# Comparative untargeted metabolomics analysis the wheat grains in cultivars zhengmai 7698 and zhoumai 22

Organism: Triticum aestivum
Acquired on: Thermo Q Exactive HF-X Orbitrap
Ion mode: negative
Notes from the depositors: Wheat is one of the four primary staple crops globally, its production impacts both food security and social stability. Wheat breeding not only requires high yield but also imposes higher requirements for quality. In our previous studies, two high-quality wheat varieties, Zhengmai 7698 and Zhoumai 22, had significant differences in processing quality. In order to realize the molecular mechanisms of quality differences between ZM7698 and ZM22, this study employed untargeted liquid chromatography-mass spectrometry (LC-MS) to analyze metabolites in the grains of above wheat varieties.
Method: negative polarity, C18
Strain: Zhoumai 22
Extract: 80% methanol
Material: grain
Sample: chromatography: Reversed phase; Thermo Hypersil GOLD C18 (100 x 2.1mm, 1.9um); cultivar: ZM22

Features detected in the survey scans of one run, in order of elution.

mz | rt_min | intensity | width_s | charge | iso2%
111.0077 | 0.02 | 4.7e6 | 1 | - | -
131.0342 | 0.02 | 4.0e6 | 2 | - | -
194.0426 | 0.03 | 1.4e6 | 30 | - | -
111.0076 | 0.03 | 4.8e6 | 2 | - | -
131.0342 | 0.07 | 3.9e6 | 3 | - | -
129.0182 | 0.09 | 7.9e6 | 4 | - | -
124.0155 | 0.09 | 5.4e6 | 11 | - | -
139.0027 | 0.09 | 4.4e6 | 26 | - | -
115.0025 | 0.09 | 4.2e6 | 6 | - | -
145.0132 | 0.09 | 3.1e6 | 6 | - | -
111.0076 | 0.10 | 4.9e6 | 5 | - | -
129.0182 | 0.14 | 7.0e6 | 2 | - | -
159.0290 | 0.14 | 6.5e6 | 10 | - | -
111.0076 | 0.14 | 4.8e6 | 5 | - | -
123.0076 | 0.14 | 4.6e6 | 4 | - | -
111.0075 | 0.16 | 4.4e6 | 1 | - | -
131.0340 | 0.18 | 3.3e6 | 1 | - | -
129.0182 | 0.19 | 7.2e6 | 4 | - | -
127.0026 | 0.19 | 6.2e6 | 4 | - | -
123.0077 | 0.19 | 4.6e6 | 4 | - | -
131.0339 | 0.19 | 3.7e6 | 3 | - | -
115.0025 | 0.20 | 3.6e6 | 5 | - | -
141.0183 | 0.25 | 9.4e6 | 4 | - | -
108.0205 | 0.25 | 6.3e6 | 4 | - | -
127.0026 | 0.25 | 6.1e6 | 4 | - | -
124.0155 | 0.25 | 5.2e6 | 4 | - | -
111.0076 | 0.25 | 4.6e6 | 5 | - | -
123.0077 | 0.25 | 4.5e6 | 4 | - | -
115.0025 | 0.25 | 3.5e6 | 3 | - | -
145.0132 | 0.25 | 2.7e6 | 6 | - | -
111.0076 | 0.29 | 4.3e6 | 2 | - | -
131.0341 | 0.31 | 3.0e6 | 2 | - | -
115.0025 | 0.31 | 3.4e6 | 13 | - | -
127.0026 | 0.32 | 5.7e6 | 3 | - | -
111.0076 | 0.33 | 4.3e6 | 5 | - | -
141.0183 | 0.34 | 8.7e6 | 3 | - | -
108.0205 | 0.34 | 6.3e6 | 3 | - | -
123.0076 | 0.34 | 4.2e6 | 3 | - | -
124.0155 | 0.35 | 4.8e6 | 11 | - | -
129.0182 | 0.36 | 6.2e6 | 2 | - | -
108.0205 | 0.36 | 5.9e6 | 8 | - | -
127.0026 | 0.36 | 5.5e6 | 8 | - | -
141.0183 | 0.37 | 8.3e6 | 8 | - | -
131.0339 | 0.37 | 3.2e6 | 7 | - | -
129.0182 | 0.41 | 5.8e6 | 3 | - | -
111.0076 | 0.41 | 4.0e6 | 3 | - | -
123.0077 | 0.44 | 4.0e6 | 6 | - | -
111.0076 | 0.45 | 4.1e6 | 4 | - | -
157.0134 | 0.48 | 3.2e6 | 5 | - | -
141.0184 | 0.50 | 7.5e6 | 6 | - | -
127.0026 | 0.50 | 5.1e6 | 1 | - | -
124.0155 | 0.50 | 4.4e6 | 1 | - | -
123.0077 | 0.50 | 4.1e6 | 2 | - | -
145.0133 | 0.50 | 2.2e6 | 1 | - | -
139.1118 | 0.50 | 3.3e6 | 1 | - | -
110.9747 | 0.51 | 9.5e6 | 2 | - | -
179.0556 | 0.51 | 8.8e6 | 2 | - | -
205.0716 | 0.51 | 8.6e6 | 2 | - | -
187.0972 | 0.51 | 8.1e6 | 1 | - | -
215.0924 | 0.51 | 8.0e6 | 2 | - | -
115.0390 | 0.51 | 7.6e6 | 1 | - | -
185.0815 | 0.51 | 7.3e6 | 1 | - | -
201.0766 | 0.51 | 7.3e6 | 2 | - | -
129.0548 | 0.51 | 7.0e6 | 2 | - | -
123.0442 | 0.51 | 6.7e6 | 1 | - | -
159.1020 | 0.51 | 6.7e6 | 1 | - | -
127.0391 | 0.51 | 6.5e6 | 2 | - | -
187.0608 | 0.51 | 6.4e6 | 1 | - | -
171.0657 | 0.51 | 6.4e6 | 1 | - | -
113.0233 | 0.51 | 6.4e6 | 14 | - | -
125.0598 | 0.51 | 6.3e6 | 1 | - | -
137.0599 | 0.51 | 6.0e6 | 1 | - | -
165.0398 | 0.51 | 5.9e6 | 1 | - | -
143.0705 | 0.51 | 5.7e6 | 2 | - | -
141.0549 | 0.51 | 5.6e6 | 1 | - | -
191.0557 | 0.51 | 5.4e6 | 1 | - | -
111.0441 | 0.51 | 5.3e6 | 1 | - | -
151.0393 | 0.51 | 5.3e6 | 7 | - | -
199.0973 | 0.51 | 5.2e6 | 1 | - | -
157.0499 | 0.51 | 5.2e6 | 1 | - | -
153.0550 | 0.51 | 5.0e6 | 1 | - | -
201.1129 | 0.51 | 5.0e6 | 1 | - | -
157.0863 | 0.51 | 4.8e6 | 2 | - | -
167.0555 | 0.51 | 4.7e6 | 1 | - | -
181.0501 | 0.51 | 4.7e6 | 2 | - | -
155.0706 | 0.51 | 4.7e6 | 1 | - | -
139.0392 | 0.51 | 4.7e6 | 2 | - | -
173.0451 | 0.51 | 4.4e6 | 1 | - | -
135.0442 | 0.51 | 4.3e6 | 2 | - | -
183.0659 | 0.51 | 4.3e6 | 1 | - | -
227.0926 | 0.51 | 4.3e6 | 2 | - | -
139.0756 | 0.51 | 4.3e6 | 1 | - | -
167.0707 | 0.51 | 4.2e6 | 1 | - | -
221.0667 | 0.51 | 4.2e6 | 1 | - | -
149.0600 | 0.51 | 4.1e6 | 1 | - | -
169.0864 | 0.51 | 4.1e6 | 1 | - | -
151.0756 | 0.51 | 4.0e6 | 1 | - | -
121.0649 | 0.51 | 4.0e6 | 2 | - | -
209.0665 | 0.51 | 3.9e6 | 1 | - | -
197.0816 | 0.51 | 3.9e6 | 1 | - | -
